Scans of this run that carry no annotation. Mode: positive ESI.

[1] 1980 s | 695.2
695.1: 1000
663.1: 258
635.2: 67
657.1: 65
677.0: 50
662.1: 46
649.2: 38
613.1: 30
651.2: 27
664.1: 25
693.5: 23
636.2: 21
658.2: 21
625.0: 17
659.2: 17
603.3: 16
637.3: 13
572.3: 13
619.2: 12
622.3: 11
614.3: 10
549.2: 9
573.2: 8
623.2: 8

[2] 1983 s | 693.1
693.0: 1000
661.0: 409
657.2: 138
613.1: 100
675.1: 67
633.1: 60
662.0: 46
635.0: 33
625.2: 27
634.0: 26
649.0: 26
603.1: 17
658.0: 16
559.2: 15
643.1: 15
617.0: 15
581.1: 12
595.4: 12
626.3: 9
649.8: 9

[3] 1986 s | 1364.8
694.0: 1000
693.0: 535
1363.3: 216
721.5: 213
1329.4: 185
529.7: 149
603.4: 109
556.4: 95
1304.3: 82
728.5: 57
474.2: 56
445.4: 45
578.5: 44
633.1: 43
677.2: 42
1318.5: 41
676.0: 29
539.1: 29
700.6: 21

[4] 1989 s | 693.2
693.1: 1000
661.0: 359
657.1: 127
613.1: 67
675.1: 67
633.1: 48
662.1: 38
625.2: 31
649.2: 27
635.1: 24
559.1: 14
658.2: 14
617.0: 14
591.2: 13
626.0: 12
676.0: 11
650.3: 11
645.7: 10
634.1: 10
581.1: 9
643.0: 8
614.2: 8
599.3: 8

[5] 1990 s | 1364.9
694.1: 1000
603.0: 508
693.0: 478
1364.6: 195
582.2: 175
820.3: 129
657.8: 117
1320.2: 114
704.7: 96
661.9: 96
1068.4: 73
612.9: 56
390.3: 45
1346.7: 30

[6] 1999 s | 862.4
862.3: 1000
708.2: 271
593.1: 201
709.2: 135
594.1: 112
776.5: 39
777.4: 30
747.4: 24
748.1: 17
412.0: 14
656.8: 14
804.4: 12
746.8: 12
306.5: 11
621.2: 10
595.8: 9
505.2: 8
697.1: 7
681.0: 6
844.1: 6

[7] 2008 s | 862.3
862.3: 1000
708.1: 356
593.0: 352
709.2: 237
594.0: 183
747.1: 80
776.6: 74
748.2: 50
860.7: 43
845.2: 41
777.5: 33
816.1: 32
537.8: 30
729.3: 26
734.3: 23
483.9: 17
817.3: 17
444.0: 15
564.4: 14
504.0: 13
571.0: 11
504.9: 11
632.3: 10
844.2: 10
610.8: 9
730.3: 8
466.0: 8
537.2: 8

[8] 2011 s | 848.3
694.2: 1000
848.2: 607
695.2: 346
597.1: 101
693.2: 44
579.1: 42
830.4: 39
598.1: 33
733.3: 32
763.3: 26
465.7: 25
562.1: 20

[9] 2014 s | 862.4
862.3: 1000
593.0: 375
708.2: 295
594.1: 157
709.1: 148
747.2: 97
538.0: 42
536.7: 37
776.5: 35
611.1: 26
748.4: 24
597.1: 16
777.3: 16
831.3: 15
707.0: 15
466.7: 15
393.6: 15
601.9: 14
395.1: 12
742.0: 12
815.8: 10
626.6: 9
602.6: 9
444.2: 9
428.0: 8

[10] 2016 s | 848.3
694.2: 1000
848.2: 968
695.2: 375
597.2: 59
579.9: 49
578.9: 33
623.5: 29
763.4: 28
751.3: 22

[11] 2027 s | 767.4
767.4: 1000
495.2: 47
510.3: 8

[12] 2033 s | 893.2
614.1: 1000
615.1: 554
583.0: 102
555.1: 95
833.1: 44
613.1: 31

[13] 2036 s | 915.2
637.0: 1000
636.0: 321
560.1: 185
676.3: 176
915.4: 122
618.0: 120
677.2: 104
603.6: 94
644.4: 93
600.0: 88
643.3: 85
674.9: 84
674.1: 68
601.2: 56
576.9: 47
635.1: 44
503.1: 41
855.4: 41
663.8: 39
263.2: 34
588.8: 26
597.3: 26
645.4: 24
640.2: 22
621.3: 22
638.2: 21
665.6: 21

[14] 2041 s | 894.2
615.1: 1000
616.0: 310
614.1: 264
583.1: 86
555.1: 75
556.1: 43
584.1: 30

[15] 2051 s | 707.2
707.1: 1000
661.0: 237
662.0: 106
671.0: 84
689.0: 56
635.1: 42
672.1: 39
626.3: 32
625.2: 30
634.1: 29
628.1: 27
627.2: 26
559.3: 20
650.4: 20
616.8: 19
663.1: 18
605.2: 17
636.1: 17
580.9: 17
633.1: 16
621.0: 16
606.2: 14
690.3: 13
644.1: 10
664.1: 10
666.3: 10
618.2: 9
640.4: 8

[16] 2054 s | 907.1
629.0: 1000
597.0: 169
628.2: 76
383.1: 23
907.1: 22

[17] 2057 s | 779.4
779.3: 1000
495.2: 224
496.2: 5

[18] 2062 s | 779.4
779.3: 1000
495.2: 246
496.3: 8

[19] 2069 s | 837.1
837.1: 1000
594.1: 750
593.2: 497
779.1: 373
681.9: 240
559.1: 195
748.1: 151
721.2: 139
792.3: 134
683.1: 100
622.3: 90
640.3: 36

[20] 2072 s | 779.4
779.3: 1000
495.2: 278
496.1: 21

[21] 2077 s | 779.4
779.3: 1000
495.2: 229
496.1: 8

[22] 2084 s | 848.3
694.2: 1000
848.2: 831
695.2: 350
831.4: 77
752.3: 62
830.2: 55
579.0: 31
580.0: 29
605.9: 25
513.0: 20

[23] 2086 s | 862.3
862.3: 1000
593.1: 397
708.2: 384
594.1: 146
709.2: 140
747.1: 36
748.3: 26
536.9: 21
611.0: 16
513.0: 16
571.2: 12
484.8: 11
504.2: 10
394.0: 8

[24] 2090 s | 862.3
862.3: 1000
593.1: 349
708.2: 289
594.0: 111
709.2: 80
747.3: 70
748.2: 16
443.8: 12
577.4: 9
504.2: 9
536.9: 8
729.5: 8
567.7: 7
484.1: 7

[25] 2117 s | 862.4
862.3: 1000
593.1: 237
594.2: 180
708.1: 173
709.2: 124
747.2: 51
748.2: 29
571.2: 18
444.1: 12
484.0: 12
537.9: 11
504.3: 10
676.3: 8
554.1: 6
466.0: 5
513.2: 5
576.8: 5

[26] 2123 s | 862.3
862.3: 1000
593.1: 275
708.1: 245
709.1: 129
594.1: 100
747.2: 39
537.1: 13
575.1: 13
444.1: 12
504.0: 10
748.2: 9
394.9: 9
513.7: 8
803.0: 7
445.1: 7
728.9: 7
611.0: 6

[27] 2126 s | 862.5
862.3: 1000
593.1: 510
708.2: 457
594.1: 252
709.2: 236
747.3: 66
612.0: 35
577.2: 27
537.1: 26
451.1: 23
484.1: 20
484.8: 18
443.9: 17
556.3: 15
465.7: 13
538.1: 13
844.3: 13
372.0: 12
611.2: 12
845.2: 11

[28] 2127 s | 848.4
848.3: 1000
694.2: 768
695.2: 360
579.1: 32
766.5: 26
830.4: 24
751.1: 21
732.7: 21
597.1: 18
693.3: 17
598.0: 16

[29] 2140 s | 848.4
694.2: 1000
848.2: 924
695.2: 360
597.3: 62
596.6: 50
579.1: 38
831.4: 36
605.1: 35
830.4: 31
598.2: 30
594.2: 27

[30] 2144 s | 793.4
793.3: 1000
509.2: 155
495.3: 32
510.2: 12

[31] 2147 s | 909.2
631.0: 1000
909.3: 686
613.0: 113
587.1: 72
632.1: 67
555.0: 51
537.2: 46
551.1: 45
671.1: 38
905.2: 33
630.2: 30
666.4: 28
841.2: 27
668.8: 21
572.3: 21

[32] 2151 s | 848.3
694.2: 1000
848.3: 694
695.2: 391
597.1: 87
579.0: 37

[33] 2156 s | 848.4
848.3: 1000
694.1: 710
695.2: 438
597.0: 33
578.9: 17
706.2: 17
636.1: 15
730.8: 15
450.1: 14

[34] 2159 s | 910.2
631.1: 1000
632.1: 520
910.3: 443
908.6: 186
850.4: 114
891.2: 91
628.8: 84
613.1: 79
563.0: 78
614.2: 72
671.5: 58
633.1: 53
537.1: 52
586.9: 47
824.5: 44
891.8: 42
657.2: 30
588.4: 29
579.3: 26
618.7: 24
580.9: 23
877.2: 20
851.4: 20

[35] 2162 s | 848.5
848.3: 1000
694.2: 848
695.1: 392
597.3: 73
579.1: 39
580.1: 32
733.1: 29
752.5: 23
605.1: 22
693.5: 18
830.4: 18

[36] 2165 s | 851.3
793.3: 1000
851.2: 146
697.2: 68

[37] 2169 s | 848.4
848.3: 1000
694.2: 903
695.2: 135
597.2: 104
830.6: 49
733.2: 24
623.4: 24
751.6: 23
620.0: 21

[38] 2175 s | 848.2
694.2: 1000
848.2: 938
695.3: 168
597.2: 59
578.8: 39
605.1: 31
598.3: 23
733.3: 23
751.4: 21

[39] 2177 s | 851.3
793.3: 1000
851.1: 170
697.1: 96
696.3: 42
581.1: 29
377.1: 28

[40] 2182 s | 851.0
793.3: 1000
851.2: 816
697.2: 583
696.2: 444
792.4: 145
765.2: 59
833.4: 55
695.2: 48
777.1: 41

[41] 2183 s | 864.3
864.3: 1000
710.0: 666
595.1: 382
711.3: 172
749.2: 110
594.1: 100
862.5: 83
612.5: 71
579.5: 61
596.0: 58
749.9: 54
452.4: 50
551.1: 50
593.0: 48

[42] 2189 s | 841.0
570.9: 1000
822.1: 856
444.0: 818
482.0: 506
823.1: 434
397.0: 348
841.4: 335
725.9: 215
655.3: 194
345.0: 170
398.0: 168
592.8: 168
610.1: 149
358.8: 149
727.2: 146
571.8: 141
483.2: 126
445.0: 115
598.1: 96
770.2: 72
464.2: 47
778.2: 40

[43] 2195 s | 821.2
763.4: 1000
668.2: 184
542.9: 180
821.2: 124
327.1: 78
680.1: 64
785.2: 41
619.9: 26
640.3: 25

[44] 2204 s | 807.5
807.4: 1000
495.2: 112
496.2: 10

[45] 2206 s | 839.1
781.4: 1000
561.1: 170
803.1: 92
811.2: 74
366.7: 56
750.5: 46
813.3: 42
775.2: 40
696.8: 28
559.9: 20

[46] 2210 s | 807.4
807.3: 1000
495.2: 147
496.1: 7

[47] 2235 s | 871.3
593.1: 1000
763.5: 437
764.2: 403
398.9: 153
591.0: 139
871.3: 128
645.2: 127
695.3: 114
596.8: 77
637.2: 73
534.1: 65
594.5: 62
643.0: 62
839.4: 46
812.5: 40
762.8: 39
836.7: 32

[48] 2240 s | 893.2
614.1: 1000
615.0: 459
555.2: 153
893.4: 50
539.2: 35
612.9: 35
860.1: 31
835.5: 25
808.5: 25
473.1: 22

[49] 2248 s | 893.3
614.1: 1000
615.0: 783
893.4: 84
538.2: 68
807.2: 56
539.2: 52
835.5: 51
808.1: 44
751.3: 38
747.2: 35
860.1: 35
555.0: 32
587.0: 21

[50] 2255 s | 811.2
752.3: 1000
811.2: 958
732.3: 219
751.5: 120
481.6: 104
673.6: 86
584.3: 77
610.2: 74
592.9: 74
792.1: 71
774.2: 57
526.9: 56
753.6: 55
724.9: 41
693.9: 39

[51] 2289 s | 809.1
809.2: 1000
751.3: 779
610.2: 228
579.9: 176
628.2: 157
495.2: 114
693.8: 107
745.5: 65
791.2: 59
581.2: 43
611.1: 40
640.8: 31
511.5: 28

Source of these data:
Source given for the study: six distinct collections of cyanobacteria
MS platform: LCQ Classic
Preparation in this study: Cyanobacterial extracts fractionated into nine fractions by polarity; LC-MS/MS on an LCQ Classic.
Title: Molecular networking as a dereplication strategy-Figure 3
